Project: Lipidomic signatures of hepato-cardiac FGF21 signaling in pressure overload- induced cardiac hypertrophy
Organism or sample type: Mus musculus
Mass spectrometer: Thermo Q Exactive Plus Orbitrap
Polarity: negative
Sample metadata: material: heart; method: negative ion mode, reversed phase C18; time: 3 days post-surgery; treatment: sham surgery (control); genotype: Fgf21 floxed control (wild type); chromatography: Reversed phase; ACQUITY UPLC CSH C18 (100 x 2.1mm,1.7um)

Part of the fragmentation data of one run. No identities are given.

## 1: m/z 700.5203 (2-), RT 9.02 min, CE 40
Product m/z, I
140.0104, 47
141.2451, 35
279.2326, 716
280.2361, 871
281.2381, 372
354.9942, 37
437.2877, 69
438.2901, 43
555.6206, 35
700.5212, 1000
870.1131, 38
1163.3788, 35
1229.1443, 39

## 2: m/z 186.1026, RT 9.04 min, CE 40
Product m/z, I
92.9942, 29
97.9300, 44
99.9247, 32
116.9947, 47
142.8960, 31
145.0759, 59
158.8919, 57
159.9383, 24
166.9919, 50
170.0711, 175
186.1028, 1000

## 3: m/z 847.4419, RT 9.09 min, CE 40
Product m/z, I
78.9575, 1000
82.9831, 78
187.8927, 112
221.9137, 69
279.9517, 71
491.1857, 94
511.2120, 256
512.7277, 82
539.2073, 541
755.4355, 298

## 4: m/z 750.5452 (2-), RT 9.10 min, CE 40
Product m/z, I
140.0103, 81
241.2171, 82
255.2336, 61
285.2582, 30
303.2320, 44
304.2373, 30
329.2488, 624
330.2527, 59
331.2550, 43
420.2877, 39
438.2984, 128
690.5477, 181
750.5447, 1000

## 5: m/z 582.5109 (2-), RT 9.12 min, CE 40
Product m/z, I
82.4582, 64
96.5933, 139
97.8172, 65
178.3041, 64
237.2233, 155
254.2494, 76
280.2647, 311
286.5189, 65
358.9924, 72
391.3210, 78
398.1124, 63
536.5051, 1000
767.5687, 67

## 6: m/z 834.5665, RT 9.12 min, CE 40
Product m/z, I
58.0513, 120
78.9575, 615
130.8877, 154
152.9949, 260
164.1554, 140
283.2673, 890
327.2340, 1000
386.2247, 159
419.2582, 166
483.1741, 153
747.5051, 217
834.5713, 916

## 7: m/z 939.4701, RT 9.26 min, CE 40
Product m/z, I
78.9575, 1000
140.0110, 65
155.9016, 71
170.8892, 68
194.0221, 65
196.0376, 156
270.9667, 79
283.2627, 123
288.9769, 73
480.3104, 99
481.3131, 101
539.2441, 244
555.2368, 98
583.2322, 475
627.2020, 148
813.2189, 76
847.4619, 232
904.9078, 73

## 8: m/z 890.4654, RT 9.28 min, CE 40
Product m/z, I
62.9626, 49
78.9575, 1000
99.9244, 304
114.9480, 66
115.9193, 167
116.9272, 52
141.9590, 137
152.9944, 149
179.8909, 270
180.8990, 96
196.0374, 80
196.8943, 485
206.1178, 45
283.2651, 305
463.1621, 43
546.2268, 240
564.2430, 67
830.4195, 227
851.1762, 45
872.4591, 218
890.4656, 481

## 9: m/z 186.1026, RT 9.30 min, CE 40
Product m/z, I
83.9730, 24
84.0864, 26
87.9461, 24
116.9948, 48
134.0455, 24
137.8204, 24
145.0760, 40
158.8927, 35
170.0717, 196
184.1262, 27
186.1029, 1000

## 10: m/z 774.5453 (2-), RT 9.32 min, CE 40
Product m/z, I
146.8654, 46
163.5338, 50
173.6331, 44
196.0366, 50
197.3951, 43
199.4458, 52
207.0350, 44
207.8313, 41
261.9217, 48
303.2327, 163
329.2491, 735
349.9849, 48
462.2979, 54
671.9595, 53
682.8671, 59
774.5449, 1000
844.3029, 53
857.1938, 49
912.1339, 57

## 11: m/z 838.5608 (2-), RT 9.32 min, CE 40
Product m/z, I
152.9949, 421
154.0800, 50
182.9431, 52
283.2638, 948
301.2186, 62
329.2498, 180
331.2654, 138
419.2592, 244
437.2637, 60
466.3301, 102
749.8136, 53
751.5306, 1000
778.5766, 783
838.5597, 451
1175.0820, 65
1483.0798, 69
1664.8179, 70

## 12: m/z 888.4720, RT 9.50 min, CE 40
Product m/z, I
78.9575, 1000
96.9590, 122
97.9300, 311
108.1344, 96
128.1368, 106
177.8966, 261
188.1609, 100
194.8997, 448
196.0369, 119
219.8296, 108
261.9759, 125
283.2650, 425
479.0079, 123
483.5894, 128
544.2322, 174
598.8755, 144
775.8435, 117
828.4233, 210
870.4659, 150
888.4744, 449

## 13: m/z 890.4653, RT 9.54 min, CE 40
Product m/z, I
78.9575, 1000
96.9678, 42
98.9480, 97
99.9243, 350
114.9479, 89
115.9192, 189
116.9268, 45
141.9590, 112
152.9947, 149
179.8911, 276
180.8991, 83
196.0370, 70
196.8942, 476
283.2650, 316
546.2296, 244
588.1812, 41
830.4191, 210
872.4555, 211
890.4661, 525

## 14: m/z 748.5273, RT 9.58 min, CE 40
Product m/z, I
59.0124, 130
64.0551, 81
78.9576, 302
140.0098, 101
257.2285, 219
301.2180, 1000
373.2920, 92
383.8929, 101
460.9069, 97
464.3174, 212
587.8246, 94
748.5258, 462

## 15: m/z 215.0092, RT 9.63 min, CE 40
Product m/z, I
116.9948, 35
128.9945, 39
144.0080, 129
166.9916, 52
194.9868, 69
195.0049, 30
215.0098, 1000

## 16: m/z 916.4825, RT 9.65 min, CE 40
Product m/z, I
78.9575, 1000
99.9242, 306
115.9195, 185
136.0770, 116
152.9947, 130
179.8910, 303
196.8944, 543
309.2831, 308
572.2483, 198
816.7446, 153
916.4854, 521

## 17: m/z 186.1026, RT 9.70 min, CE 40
Product m/z, I
99.9244, 41
116.9944, 48
142.8970, 36
145.0759, 40
158.8925, 38
166.9901, 23
170.0715, 185
182.0149, 20
186.1029, 1000

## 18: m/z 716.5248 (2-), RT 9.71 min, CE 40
Product m/z, I
140.0102, 47
255.2335, 505
281.2484, 1000
716.5248, 594

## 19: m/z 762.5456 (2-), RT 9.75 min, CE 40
Product m/z, I
140.0109, 69
187.4867, 35
196.0384, 49
199.8964, 33
229.1003, 33
234.1715, 33
255.2328, 81
283.2432, 82
308.8663, 32
327.2336, 319
329.2485, 428
434.3003, 39
450.2988, 75
452.3151, 86
473.9280, 37
521.4609, 39
679.9257, 39
762.5438, 1000
948.0965, 40

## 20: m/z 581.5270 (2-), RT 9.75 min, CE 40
Product m/z, I
97.4976, 708
189.6650, 726
202.7884, 751
221.9762, 755
297.2935, 719
304.0860, 703
318.8195, 788
646.1567, 937
844.6909, 1000

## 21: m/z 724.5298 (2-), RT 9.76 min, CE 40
Product m/z, I
140.0104, 87
279.2325, 1000
305.2484, 550
436.2846, 59
462.2988, 64
724.5313, 840

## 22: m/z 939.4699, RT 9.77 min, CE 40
Product m/z, I
78.9575, 1000
138.0329, 66
196.0372, 195
199.9453, 75
270.9667, 105
283.2645, 96
480.3110, 103
481.3132, 95
539.2420, 213
555.2391, 116
583.2322, 377
603.2935, 73
627.2040, 116
847.4600, 274

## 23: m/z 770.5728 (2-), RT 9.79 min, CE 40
Product m/z, I
168.0420, 44
279.2327, 1000
283.2641, 411
508.3407, 43
770.5724, 595

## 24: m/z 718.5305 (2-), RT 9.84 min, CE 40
Product m/z, I
132.7588, 45
199.5602, 44
248.1440, 50
255.2338, 469
256.2372, 379
257.2396, 115
281.2487, 618
282.2521, 675
283.2547, 332
374.9069, 53
624.3437, 47
718.5286, 1000
720.8160, 53
760.8422, 48

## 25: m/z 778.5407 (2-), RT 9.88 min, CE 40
Product m/z, I
110.3222, 51
129.5392, 48
140.0102, 56
166.3066, 46
168.0423, 111
196.0382, 57
229.2973, 51
255.2331, 904
269.2486, 487
285.2571, 90
329.2492, 583
386.0684, 44
413.7551, 53
718.5324, 429
778.5450, 1000

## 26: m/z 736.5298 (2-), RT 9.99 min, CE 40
Product m/z, I
140.0106, 51
196.0375, 48
253.2554, 54
303.2325, 1000
450.2984, 123
736.5302, 811

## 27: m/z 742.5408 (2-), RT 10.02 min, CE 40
Product m/z, I
279.2329, 65
281.2483, 1000
478.2954, 46
742.5417, 505

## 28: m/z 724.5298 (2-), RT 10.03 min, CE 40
Product m/z, I
140.0104, 80
140.9817, 46
165.5317, 52
236.4767, 58
277.2170, 985
279.2333, 220
305.2481, 394
617.7416, 56
724.5305, 1000
801.5519, 56
1408.8489, 58

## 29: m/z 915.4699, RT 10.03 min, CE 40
Product m/z, I
78.9575, 1000
140.0107, 57
155.9020, 78
194.0222, 47
196.0373, 152
270.9672, 78
283.2642, 97
288.9756, 58
292.9008, 43
480.3147, 55
537.2337, 45
539.2463, 187
555.2385, 129
583.2338, 377
603.2044, 106
823.4590, 152

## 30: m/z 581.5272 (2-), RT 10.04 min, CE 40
Product m/z, I
81.5798, 632
81.9669, 691
83.2367, 787
83.5143, 633
97.3528, 783
152.3935, 669
192.9257, 842
201.6646, 708
263.4468, 691
318.3333, 715
505.8530, 850
535.5232, 1000

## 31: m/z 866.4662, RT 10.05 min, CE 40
Product m/z, I
78.9575, 1000
78.9618, 137
94.0947, 90
99.9244, 405
115.9191, 327
116.9264, 104
152.9949, 193
179.8914, 311
196.8937, 421
210.9471, 100
261.7927, 100
282.7188, 126
283.2646, 244
546.2311, 134
806.4199, 180
848.4571, 242
866.4688, 602

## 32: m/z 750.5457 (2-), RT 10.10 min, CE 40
Product m/z, I
125.1475, 27
127.6726, 28
140.0106, 42
257.2274, 80
298.8887, 33
301.2168, 494
305.2481, 223
374.5623, 31
405.2806, 36
448.3182, 56
448.3759, 28
462.2978, 28
466.3317, 140
519.4324, 30
750.5458, 1000
1389.3633, 39

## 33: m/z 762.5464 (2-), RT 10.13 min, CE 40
Product m/z, I
196.0378, 46
253.2536, 44
255.2332, 1000
329.2491, 565
450.2998, 85
702.5463, 832
762.5463, 701

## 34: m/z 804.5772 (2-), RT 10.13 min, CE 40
Product m/z, I
255.2325, 372
281.2482, 820
283.2653, 126
297.2789, 81
327.2324, 229
425.6124, 40
600.2117, 47
744.5555, 1000
853.6207, 43
1541.4078, 43

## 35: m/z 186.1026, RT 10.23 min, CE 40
Product m/z, I
65.9578, 31
99.9240, 33
145.0761, 53
170.0711, 164
186.1029, 1000

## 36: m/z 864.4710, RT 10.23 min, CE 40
Product m/z, I
74.0253, 114
78.9575, 1000
96.9587, 189
97.0432, 110
97.0497, 120
97.9299, 325
112.9527, 129
152.9947, 204
177.8962, 211
189.9092, 146
194.8995, 427
283.2650, 362
327.2345, 192
804.4435, 256
804.5930, 316
846.4677, 159
864.4757, 476

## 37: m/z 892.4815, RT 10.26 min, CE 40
Product m/z, I
78.9575, 675
99.9244, 80
115.9193, 93
141.9587, 60
152.9948, 59
168.0417, 85
179.8911, 119
196.8935, 160
224.0699, 43
283.2389, 159
283.2696, 70
297.2798, 719
327.2333, 802
522.3593, 135
832.4375, 80
832.5869, 1000
874.4737, 111
892.4822, 256

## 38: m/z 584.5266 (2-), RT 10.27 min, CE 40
Product m/z, I
96.6473, 162
108.8654, 178
194.9072, 205
280.2640, 351
367.8759, 206
411.3639, 183
490.1172, 209
538.5219, 1000
953.2986, 190

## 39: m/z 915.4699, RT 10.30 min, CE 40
Product m/z, I
78.9575, 1000
121.9998, 44
140.0105, 73
152.0112, 47
194.0217, 56
196.0373, 126
214.9390, 49
252.9553, 44
270.9661, 90
283.2634, 141
284.2697, 42
288.9760, 64
480.3089, 75
481.3093, 52
537.2263, 53
539.2420, 139
555.2372, 120
559.2093, 44
583.2342, 470
603.2032, 121
823.4585, 194

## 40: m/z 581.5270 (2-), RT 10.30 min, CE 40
Product m/z, I
99.8249, 365
118.3249, 307
127.5115, 317
186.3505, 317
195.7570, 349
506.1866, 477
535.5244, 1000
887.5366, 366
